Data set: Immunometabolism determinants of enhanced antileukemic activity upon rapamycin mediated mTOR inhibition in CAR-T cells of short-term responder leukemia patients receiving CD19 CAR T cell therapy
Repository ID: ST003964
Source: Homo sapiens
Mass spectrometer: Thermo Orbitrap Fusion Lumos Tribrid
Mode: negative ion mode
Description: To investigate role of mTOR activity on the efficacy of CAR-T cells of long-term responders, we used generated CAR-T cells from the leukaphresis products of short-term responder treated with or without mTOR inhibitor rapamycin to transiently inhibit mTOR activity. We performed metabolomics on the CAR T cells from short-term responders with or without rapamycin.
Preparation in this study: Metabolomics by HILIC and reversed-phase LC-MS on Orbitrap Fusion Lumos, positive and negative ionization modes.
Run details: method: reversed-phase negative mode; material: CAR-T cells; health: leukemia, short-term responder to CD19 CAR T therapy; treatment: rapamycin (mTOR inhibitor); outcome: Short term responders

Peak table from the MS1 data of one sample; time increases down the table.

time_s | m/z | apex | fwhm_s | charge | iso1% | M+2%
113 | 232.9445 | 7.9e4 | 10 | - | - | -
113 | 212.9108 | 6.0e5 | 10 | - | - | -
113 | 410.9353 | 1.3e5 | 8 | - | - | -
113 | 536.8791 | 9.3e4 | 7 | - | - | -
113 | 334.9114 | 8.9e4 | 8 | - | - | -
113 | 401.9028 | 8.5e4 | 6 | - | - | -
113 | 326.9033 | 7.8e4 | 8 | - | - | -
113 | 697.9248 | 6.9e4 | 6 | - | - | -
113 | 111.7060 | 6.9e4 | 10 | - | - | -
113 | 385.9388 | 6.6e4 | 8 | - | - | -
114 | 575.8634 | 4.4e5 | 6 | 1 | 15 | -
114 | 180.9732 | 3.2e5 | 13 | - | - | -
114 | 371.9011 | 2.7e5 | 8 | - | - | -
114 | 382.9402 | 2.6e5 | 7 | - | - | -
114 | 674.8488 | 2.5e5 | 6 | 1 | 19 | -
114 | 343.9062 | 2.3e5 | 8 | - | - | -
114 | 275.9185 | 2.2e5 | 10 | - | - | -
114 | 361.8724 | 2.2e5 | 8 | - | - | -
114 | 692.7911 | 2.0e5 | 6 | 1 | 18 | -
114 | 394.8905 | 1.6e5 | 6 | - | - | -
114 | 683.8434 | 1.5e5 | 6 | - | - | -
114 | 266.9237 | 1.4e5 | 10 | - | - | -
114 | 547.8685 | 1.2e5 | 6 | - | - | -
114 | 505.8801 | 1.2e5 | 7 | - | - | -
114 | 378.9185 | 1.2e5 | 8 | - | - | -
114 | 711.8381 | 9.1e4 | 5 | - | - | -
114 | 335.8743 | 8.5e4 | 7 | - | - | -
114 | 400.9039 | 8.1e4 | 7 | - | - | -
114 | 377.8671 | 7.7e4 | 7 | - | - | -
114 | 537.8775 | 7.2e4 | 6 | - | - | -
114 | 114.2865 | 6.9e4 | 9 | - | - | -
114 | 264.9344 | 6.7e4 | 7 | - | - | -
114 | 427.8643 | 6.6e4 | 6 | - | - | -
115 | 112.9917 | 6.3e5 | 8 | - | - | -
115 | 828.7657 | 2.1e5 | 5 | 1 | 19 | -
115 | 532.8659 | 9.4e4 | 6 | - | - | -
115 | 409.8981 | 8.4e4 | 6 | - | - | -
115 | 405.8949 | 7.9e4 | 6 | - | - | -
115 | 760.7778 | 7.9e4 | 5 | - | - | -
115 | 363.8694 | 7.7e4 | 8 | - | - | -
115 | 112.9932 | 3.9e5 | 7 | - | - | -
115 | 520.9103 | 3.3e5 | 7 | - | - | -
115 | 355.8376 | 1.9e5 | 8 | - | - | -
115 | 396.8912 | 1.7e5 | 7 | - | - | -
115 | 329.8387 | 8.4e4 | 19 | - | - | -
115 | 514.8931 | 8.2e4 | 6 | - | - | -
115 | 316.8746 | 8.1e4 | 8 | - | - | -
115 | 288.1202 | 7.9e4 | 6 | - | - | -
115 | 238.8583 | 7.4e4 | 11 | - | - | -
116 | 643.8511 | 7.3e5 | 6 | 1 | 13 | -
116 | 309.9012 | 4.1e5 | 11 | 1 | 15 | -
116 | 303.9137 | 3.9e5 | 10 | - | - | -
116 | 283.8560 | 3.0e5 | 11 | - | - | -
116 | 333.8774 | 2.4e5 | 7 | - | - | -
116 | 362.9408 | 1.6e5 | 7 | 1 | 17 | -
116 | 565.8345 | 1.6e5 | 6 | - | - | -
116 | 349.8481 | 1.3e5 | 6 | - | - | -
116 | 258.9158 | 1.2e5 | 12 | - | - | -
116 | 309.8797 | 1.0e5 | 19 | - | - | -
116 | 656.8861 | 9.9e4 | 6 | - | - | -
116 | 498.9160 | 9.9e4 | 6 | - | - | -
116 | 519.9115 | 7.7e4 | 8 | - | - | -
116 | 255.8611 | 7.4e4 | 11 | - | - | -
116 | 540.8719 | 6.9e4 | 6 | - | - | -
117 | 277.8212 | 5.9e5 | 10 | - | - | -
117 | 285.8530 | 1.9e5 | 10 | - | - | -
117 | 333.8386 | 1.5e5 | 11 | - | - | -
117 | 112.9759 | 1.5e5 | 4 | - | - | -
117 | 293.8849 | 8.5e4 | 11 | - | - | -
118 | 112.9971 | 1.3e5 | 9 | - | - | -
118 | 271.8318 | 1.2e5 | 10 | - | - | -
119 | 118.9268 | 1.5e5 | 6 | - | - | -
119 | 226.0124 | 1.5e5 | 5 | - | - | -
119 | 264.0102 | 1.2e5 | 5 | - | - | -
119 | 398.9810 | 1.0e5 | 5 | 1 | 26 | -
119 | 366.8931 | 1.0e5 | 5 | - | - | -
119 | 376.9991 | 9.3e4 | 6 | - | - | -
119 | 346.0695 | 8.7e4 | 6 | - | - | -
119 | 322.9404 | 8.1e4 | 6 | - | - | -
119 | 408.9330 | 7.0e4 | 6 | - | - | -
120 | 272.9578 | 4.9e5 | 5 | 1 | 6 | -
120 | 185.9940 | 4.4e5 | 5 | 1 | 5 | 29
120 | 279.0599 | 3.4e5 | 4 | 1 | 11 | -
120 | 227.9604 | 2.5e5 | 5 | - | - | -
120 | 247.9942 | 2.0e5 | 5 | - | - | -
120 | 267.9531 | 1.8e5 | 5 | - | - | -
120 | 340.9453 | 1.4e5 | 6 | - | - | -
120 | 292.8711 | 1.3e5 | 5 | - | - | -
120 | 217.9313 | 9.9e4 | 5 | - | - | -
120 | 309.9896 | 9.1e4 | 4 | - | - | -
120 | 233.8820 | 7.1e4 | 15 | - | - | -
120 | 288.8770 | 5.1e5 | 5 | 1 | 6 | 88
120 | 262.9290 | 2.1e5 | 5 | - | - | -
120 | 252.9004 | 1.9e5 | 5 | - | - | -
120 | 231.8849 | 1.9e5 | 15 | - | - | -
120 | 254.8973 | 1.2e5 | 5 | - | - | -
120 | 235.9680 | 9.6e4 | 5 | - | - | -
120 | 389.8855 | 8.1e4 | 7 | - | - | -
120 | 264.9261 | 7.5e4 | 5 | - | - | -
120 | 228.9680 | 6.7e4 | 5 | - | - | -
120 | 348.8881 | 6.6e4 | 5 | - | - | -
121 | 213.9186 | 7.6e4 | 9 | - | - | -
121 | 257.9932 | 6.6e4 | 6 | - | - | -
121 | 118.9268 | 1.7e5 | 2 | - | - | -
121 | 248.0541 | 1.6e5 | 5 | 1 | 19 | -
122 | 180.0667 | 3.1e5 | 5 | 1 | 16 | -
122 | 587.0303 | 7.9e4 | 18 | - | - | -
123 | 628.0569 | 9.8e4 | 16 | - | - | -
124 | 179.8415 | 8.7e4 | 31 | - | - | -
124 | 177.8449 | 7.4e4 | 36 | - | - | -
124 | 209.8338 | 5.1e5 | 9 | - | - | -
124 | 125.8732 | 3.9e5 | 10 | - | - | -
124 | 162.8392 | 3.6e5 | 15 | - | - | -
124 | 115.9207 | 3.1e5 | 13 | 1 | 9 | -
124 | 157.8631 | 2.9e5 | 10 | - | - | -
124 | 197.9024 | 2.8e5 | 14 | - | - | -
124 | 127.8703 | 2.6e5 | 10 | - | - | -
124 | 236.9291 | 1.8e5 | 18 | - | - | -
124 | 118.9269 | 1.7e5 | 34 | - | - | -
124 | 159.8602 | 1.7e5 | 9 | - | - | -
124 | 161.8500 | 1.6e5 | 8 | - | - | -
124 | 633.1272 | 1.4e5 | 7 | 1 | 25 | -
124 | 231.9318 | 1.3e5 | 30 | 1 | 15 | -
124 | 132.9234 | 1.2e5 | 13 | - | - | -
124 | 197.9402 | 1.2e5 | 17 | - | - | -
124 | 307.8562 | 1.2e5 | 19 | - | - | -
124 | 164.8362 | 1.1e5 | 14 | - | - | -
124 | 275.8797 | 1.0e5 | 10 | - | - | -
124 | 203.8444 | 1.0e5 | 9 | - | - | -
124 | 199.8991 | 1.0e5 | 14 | - | - | -
124 | 200.9332 | 9.4e4 | 14 | - | - | -
124 | 187.8737 | 9.2e4 | 9 | - | - | -
124 | 164.9273 | 8.9e4 | 17 | - | - | -
124 | 199.9362 | 7.7e4 | 17 | - | - | -
124 | 213.8732 | 7.5e4 | 8 | - | - | -
124 | 114.9515 | 7.5e4 | 14 | - | - | -
124 | 102.9488 | 7.1e4 | 16 | - | - | -
124 | 126.8810 | 6.6e4 | 9 | - | - | -
125 | 190.9286 | 5.6e5 | 20 | - | - | -
125 | 174.9561 | 4.2e5 | 20 | - | - | -
125 | 352.8538 | 3.8e5 | 15 | 1 | 10 | -
125 | 160.8421 | 3.8e5 | 14 | - | - | -
125 | 135.9020 | 2.7e5 | 14 | - | - | -
125 | 219.8455 | 2.3e5 | 13 | - | - | -
125 | 265.8510 | 1.8e5 | 10 | - | - | -
125 | 420.8416 | 1.6e5 | 18 | - | - | -
125 | 229.8743 | 1.5e5 | 13 | - | - | -
125 | 221.8425 | 1.5e5 | 12 | - | - | -
125 | 146.9234 | 1.3e5 | 27 | - | - | -
125 | 119.9075 | 1.3e5 | 9 | - | - | -
125 | 196.9411 | 1.2e5 | 17 | - | - | -
125 | 267.8480 | 1.2e5 | 10 | - | - | -
125 | 342.8251 | 1.1e5 | 10 | - | - | -
125 | 137.8991 | 8.6e4 | 13 | - | - | -
125 | 209.9269 | 8.6e4 | 16 | - | - | -
125 | 257.9136 | 8.3e4 | 9 | - | - | -
125 | 206.9727 | 8.3e4 | 11 | - | - | -
125 | 132.8678 | 8.2e4 | 13 | - | - | -
125 | 136.8946 | 7.9e4 | 21 | - | - | -
125 | 189.8703 | 7.4e4 | 9 | - | - | -
125 | 410.8128 | 6.9e4 | 18 | - | - | -
125 | 237.9306 | 6.6e4 | 19 | - | - | -
125 | 227.8945 | 3.5e5 | 15 | - | - | -
125 | 100.9336 | 2.0e5 | 14 | - | - | -
125 | 192.9290 | 1.9e5 | 23 | - | - | -
125 | 219.8626 | 1.3e5 | 9 | - | - | -
125 | 309.8567 | 8.1e4 | 18 | - | - | -
125 | 223.9020 | 6.9e4 | 10 | - | - | -
126 | 261.8510 | 2.9e5 | 19 | - | - | -
126 | 233.9309 | 2.6e5 | 20 | - | - | -
126 | 239.9031 | 2.5e5 | 17 | - | - | -
126 | 285.9086 | 1.6e5 | 14 | - | - | -
126 | 188.9077 | 1.6e5 | 23 | - | - | -
126 | 158.9786 | 1.4e5 | 17 | - | - | -
126 | 163.8470 | 1.4e5 | 9 | - | - | -
126 | 129.9363 | 1.3e5 | 9 | - | - | -
126 | 170.8709 | 1.0e5 | 11 | - | - | -
126 | 101.9411 | 9.5e4 | 12 | - | - | -
126 | 172.9372 | 8.5e4 | 19 | - | - | -
126 | 184.9160 | 8.0e4 | 22 | - | - | -
126 | 163.8975 | 1.5e5 | 9 | - | - | -
126 | 194.9245 | 7.5e4 | 21 | - | - | -
127 | 146.9386 | 3.4e5 | 23 | - | - | -
127 | 173.9263 | 1.5e5 | 10 | - | - | -
127 | 315.8641 | 8.8e4 | 12 | - | - | -
128 | 170.9416 | 1.4e5 | 12 | - | - | -
129 | 257.8193 | 6.0e5 | 6 | - | - | -
129 | 255.8223 | 5.8e5 | 7 | - | - | -
129 | 211.0138 | 3.2e5 | 11 | - | - | -
129 | 259.8163 | 1.8e5 | 14 | - | - | -
130 | 255.9382 | 5.6e5 | 10 | 1 | 5 | 32
130 | 382.8947 | 1.6e5 | 11 | - | - | -
130 | 333.9546 | 1.2e5 | 5 | - | - | -
130 | 200.9851 | 1.2e5 | 6 | - | - | -
130 | 262.9853 | 9.8e4 | 10 | - | - | -
130 | 288.9569 | 7.8e4 | 6 | - | - | -
130 | 431.9830 | 7.2e4 | 5 | - | - | -
130 | 327.8687 | 7.2e4 | 9 | - | - | -
131 | 189.0319 | 7.1e5 | 10 | 1 | 6 | -
131 | 179.0031 | 4.5e5 | 10 | - | - | -
131 | 102.0276 | 3.2e5 | 2 | - | - | -
131 | 237.9720 | 2.0e5 | 9 | - | - | -
131 | 204.9968 | 1.8e5 | 10 | - | - | -
131 | 181.0002 | 1.6e5 | 10 | - | - | -
131 | 176.9795 | 1.2e5 | 10 | - | - | -
131 | 121.0388 | 2.6e5 | 2 | - | - | -
131 | 363.9954 | 1.9e5 | 8 | - | - | -
131 | 315.9495 | 1.8e5 | 10 | - | - | -
131 | 218.9484 | 1.8e5 | 9 | - | - | -
131 | 305.9207 | 1.3e5 | 10 | - | - | -
131 | 391.9903 | 1.2e5 | 7 | - | - | -
132 | 241.0034 | 5.4e5 | 8 | - | - | -
132 | 353.9665 | 3.7e5 | 7 | 1 | 10 | 32
132 | 339.0787 | 1.5e5 | 7 | - | - | -
132 | 143.0264 | 1.1e5 | 10 | - | - | -
132 | 323.0371 | 1.1e5 | 7 | - | - | -
132 | 386.9856 | 9.2e4 | 7 | - | - | -
132 | 506.9477 | 7.1e4 | 6 | - | - | -
132 | 409.1122 | 3.0e5 | 6 | 1 | 14 | -
132 | 291.8920 | 2.9e5 | 8 | 1 | 15 | -
132 | 279.8907 | 2.3e5 | 7 | - | - | -
132 | 403.0952 | 2.0e5 | 5 | 1 | 15 | -
132 | 415.9670 | 1.9e5 | 6 | - | - | -
132 | 303.0257 | 1.7e5 | 7 | - | - | -
132 | 615.0054 | 1.4e5 | 5 | 1 | 44 | -
132 | 243.9140 | 1.2e5 | 9 | - | - | -
132 | 479.9871 | 1.2e5 | 5 | 1 | 27 | -
132 | 516.9766 | 9.0e4 | 6 | - | - | -
132 | 116.9310 | 8.7e4 | 7 | - | - | -
132 | 370.0082 | 8.3e4 | 6 | 1 | 29 | -
132 | 307.9096 | 8.1e4 | 9 | - | - | -
132 | 322.9935 | 8.0e4 | 6 | - | - | -
132 | 385.0373 | 7.3e4 | 7 | - | - | -
133 | 239.9437 | 6.9e5 | 7 | 1 | 11 | 33
133 | 305.0236 | 6.3e5 | 5 | 1 | 10 | 7
133 | 331.9846 | 6.2e5 | 6 | 1 | 10 | 32
133 | 462.0238 | 5.4e5 | 6 | 1 | 21 | -
133 | 260.9623 | 5.2e5 | 8 | - | - | -
133 | 318.9977 | 3.6e5 | 6 | 1 | 10 | 57
133 | 309.0423 | 3.4e5 | 7 | 1 | 9 | -
133 | 327.0056 | 3.1e5 | 6 | - | - | -
133 | 294.0125 | 2.9e5 | 6 | - | - | -
133 | 219.0214 | 2.5e5 | 7 | - | - | -
133 | 271.9328 | 2.1e5 | 9 | - | - | -
133 | 153.8686 | 2.1e5 | 12 | - | - | -
133 | 249.9034 | 1.9e5 | 8 | - | - | -
133 | 281.0432 | 1.9e5 | 6 | - | - | -
133 | 281.0522 | 1.8e5 | 5 | - | - | -
133 | 593.0234 | 1.4e5 | 5 | 1 | 18 | -
133 | 301.0115 | 1.3e5 | 6 | - | - | -
133 | 116.9324 | 9.7e4 | 4 | - | - | -
133 | 261.9725 | 9.2e4 | 9 | - | - | -
133 | 212.9372 | 8.5e4 | 9 | - | - | -
133 | 304.0278 | 7.4e4 | 5 | - | - | -
133 | 435.9259 | 7.2e4 | 6 | - | - | -
133 | 327.0488 | 7.2e4 | 6 | - | - | -
133 | 473.9795 | 7.0e4 | 5 | - | - | -
133 | 297.0149 | 6.9e5 | 5 | 1 | 8 | 48
133 | 203.9669 | 4.3e5 | 9 | - | - | -
133 | 102.0276 | 4.1e5 | 4 | - | - | -
133 | 210.9404 | 3.5e5 | 9 | - | - | -
133 | 155.8657 | 1.4e5 | 13 | - | - | -
133 | 421.0682 | 1.3e5 | 5 | - | - | -
133 | 471.9792 | 1.2e5 | 5 | - | - | -
133 | 267.0542 | 1.1e5 | 6 | - | - | -
133 | 202.9779 | 8.2e4 | 7 | - | - | -
133 | 298.0119 | 7.9e4 | 6 | - | - | -
133 | 471.0394 | 7.7e4 | 6 | - | - | -
133 | 282.8769 | 7.2e4 | 6 | - | - | -
134 | 264.0719 | 2.6e5 | 5 | - | - | -
134 | 119.0322 | 2.3e5 | 5 | - | - | -
134 | 295.0016 | 2.0e5 | 6 | - | - | -
134 | 280.8798 | 9.4e4 | 5 | - | - | -
134 | 272.9407 | 7.9e4 | 7 | - | - | -
135 | 228.9772 | 5.7e5 | 9 | - | - | -
135 | 193.8157 | 1.4e5 | 25 | - | - | -
135 | 342.0445 | 1.3e5 | 8 | - | - | -
135 | 412.9356 | 1.1e5 | 7 | - | - | -
135 | 121.0369 | 1.1e5 | 8 | - | - | -
135 | 291.9827 | 9.5e4 | 5 | - | - | -
135 | 198.8084 | 7.3e4 | 25 | - | - | -
135 | 117.0194 | 5.5e5 | 5 | - | - | -
135 | 320.0625 | 5.1e5 | 7 | 1 | 11 | -
135 | 302.0520 | 2.4e5 | 7 | 1 | 14 | -
135 | 263.9716 | 1.4e5 | 10 | - | - | -
135 | 261.0530 | 1.2e5 | 4 | - | - | -
135 | 189.0194 | 9.0e4 | 10 | - | - | -
135 | 240.9940 | 6.7e4 | 7 | - | - | -
138 | 341.1329 | 1.5e5 | 6 | - | - | -
139 | 188.9077 | 1.5e5 | 173 | - | - | -
140 | 231.8634 | 6.5e4 | 31 | - | - | -
141 | 197.9025 | 2.3e5 | 72 | - | - | -
141 | 163.8975 | 1.4e5 | 49 | - | - | -
141 | 163.8470 | 1.2e5 | 48 | - | - | -
141 | 342.8250 | 9.3e4 | 46 | - | - | -
141 | 164.9274 | 8.9e4 | 177 | - | - | -
141 | 199.8991 | 8.7e4 | 60 | - | - | -
141 | 209.8338 | 4.6e5 | 42 | - | - | -
141 | 125.8732 | 3.5e5 | 47 | - | - | -
141 | 157.8631 | 2.8e5 | 40 | - | - | -
141 | 241.8921 | 2.7e5 | 62 | - | - | -
141 | 219.8455 | 2.5e5 | 60 | - | - | -
141 | 127.8703 | 2.4e5 | 47 | - | - | -
141 | 159.8602 | 1.7e5 | 38 | - | - | -
141 | 265.8509 | 1.6e5 | 80 | - | - | -
141 | 119.9075 | 1.2e5 | 47 | - | - | -
141 | 219.8626 | 1.1e5 | 47 | - | - | -
141 | 154.9283 | 8.9e4 | 37 | - | - | -
141 | 162.8935 | 8.8e4 | 335 | - | - | -
141 | 187.8737 | 7.6e4 | 41 | - | - | -
141 | 137.8991 | 7.5e4 | 46 | - | - | -
141 | 126.8810 | 6.6e4 | 172 | - | - | -
142 | 261.8509 | 2.4e5 | 59 | - | - | -
142 | 135.9021 | 2.3e5 | 70 | - | - | -
142 | 221.8425 | 1.4e5 | 71 | - | - | -
142 | 174.8872 | 7.6e4 | 39 | - | - | -
142 | 309.8567 | 7.5e4 | 75 | - | - | -
142 | 204.9023 | 7.3e4 | 163 | - | - | -
142 | 223.9020 | 6.6e4 | 49 | - | - | -
142 | 161.8500 | 1.2e5 | 46 | - | - | -
142 | 203.8444 | 8.8e4 | 46 | - | - | -
143 | 173.9262 | 1.8e5 | 97 | - | - | -
143 | 101.9411 | 1.0e5 | 153 | - | - | -
143 | 172.8680 | 6.7e4 | 172 | - | - | -
143 | 122.8942 | 6.6e4 | 41 | - | - | -
144 | 184.9160 | 7.1e4 | 77 | - | - | -
144 | 275.0098 | 1.0e5 | 5 | - | - | -
144 | 284.0255 | 1.0e5 | 5 | - | - | -
144 | 276.0175 | 9.4e4 | 5 | - | - | -
145 | 144.9235 | 2.7e5 | 85 | - | - | -
145 | 267.8479 | 1.1e5 | 80 | - | - | -
146 | 164.9571 | 2.0e5 | 116 | - | - | -
146 | 129.9364 | 1.5e5 | 81 | - | - | -
146 | 146.9235 | 1.1e5 | 161 | - | - | -
147 | 665.1838 | 1.2e5 | 13 | - | - | -
149 | 180.8998 | 1.5e5 | 171 | - | - | -
149 | 194.9245 | 6.8e4 | 171 | - | - | -
149 | 233.9309 | 2.6e5 | 171 | - | - | -
149 | 303.9137 | 1.2e5 | 170 | - | - | -
150 | 352.8537 | 3.8e5 | 115 | 1 | 11 | -
150 | 371.9009 | 1.0e5 | 169 | - | - | -
150 | 136.9098 | 8.4e4 | 171 | - | - | -
150 | 205.9358 | 8.1e4 | 170 | - | - | -
151 | 307.8562 | 1.4e5 | 171 | - | - | -
153 | 192.9289 | 1.6e5 | 167 | - | - | -
154 | 229.8743 | 1.6e5 | 166 | - | - | -
154 | 309.8797 | 6.7e4 | 71 | - | - | -
156 | 170.8710 | 1.0e5 | 172 | - | - | -
156 | 236.9289 | 1.8e5 | 172 | - | - | -
157 | 284.0255 | 1.3e5 | 6 | - | - | -
157 | 276.0175 | 1.3e5 | 5 | - | - | -
157 | 275.0097 | 1.1e5 | 5 | - | - | -
159 | 118.9269 | 1.1e5 | 8 | - | - | -
159 | 237.9305 | 6.8e4 | 170 | - | - | -
161 | 321.0495 | 8.6e4 | 9 | - | - | -
164 | 241.8828 | 7.7e4 | 61 | - | - | -
165 | 275.8797 | 1.1e5 | 170 | - | - | -
165 | 218.0669 | 6.9e4 | 6 | - | - | -
166 | 420.8415 | 1.5e5 | 137 | - | - | -
166 | 209.9268 | 1.0e5 | 171 | - | - | -
168 | 161.0456 | 1.2e5 | 8 | - | - | -
170 | 315.8640 | 1.1e5 | 172 | - | - | -
174 | 285.9085 | 1.9e5 | 172 | - | - | -
178 | 118.9268 | 8.2e4 | 3 | - | - | -
179 | 118.9268 | 8.2e4 | 3 | - | - | -
181 | 145.9309 | 6.9e5 | 14 | - | - | -
181 | 239.9030 | 3.1e5 | 171 | - | - | -
182 | 118.9269 | 8.6e4 | 12 | - | - | -
184 | 281.9499 | 1.1e5 | 6 | - | - | -
185 | 235.9440 | 1.0e5 | 7 | - | - | -
186 | 335.0611 | 1.1e5 | 7 | 1 | 15 | -
186 | 411.9962 | 6.9e4 | 7 | 1 | 29 | -
199 | 118.9269 | 7.9e4 | 11 | - | - | -
200 | 145.9309 | 6.7e5 | 52 | - | - | -
200 | 257.9136 | 1.3e5 | 172 | - | - | -
205 | 146.9387 | 4.4e5 | 176 | - | - | -
207 | 117.9287 | 2.8e5 | 36 | - | - | -
207 | 118.9269 | 7.1e4 | 12 | - | - | -
222 | 365.8848 | 6.9e4 | 170 | - | - | -
225 | 129.0194 | 7.5e4 | 12 | - | - | -
244 | 117.9287 | 2.1e5 | 5 | - | - | -
245 | 145.9309 | 5.6e5 | 7 | - | - | -
248 | 117.9287 | 2.2e5 | 6 | - | - | -
249 | 145.9309 | 5.7e5 | 31 | - | - | -
249 | 102.9488 | 9.9e4 | 176 | - | - | -
254 | 117.9287 | 2.0e5 | 10 | - | - | -
279 | 145.9309 | 5.4e5 | 27 | - | - | -
288 | 242.9435 | 1.0e5 | 170 | - | - | -
289 | 258.9157 | 9.6e4 | 172 | - | - | -
294 | 248.9188 | 1.5e5 | 152 | - | - | -
294 | 334.9114 | 7.9e4 | 150 | - | - | -
306 | 145.9309 | 5.0e5 | 67 | - | - | -
306 | 256.9552 | 7.1e4 | 78 | - | - | -
310 | 378.9926 | 8.5e4 | 19 | 1 | 14 | 31
311 | 290.9479 | 1.1e5 | 16 | - | - | -
311 | 292.9450 | 7.4e4 | 16 | - | - | -
311 | 359.9800 | 7.2e4 | 19 | - | - | -
314 | 300.9767 | 1.2e5 | 18 | 1 | 11 | -
314 | 266.0076 | 1.9e5 | 12 | - | - | -
314 | 279.0553 | 1.5e5 | 14 | - | - | -
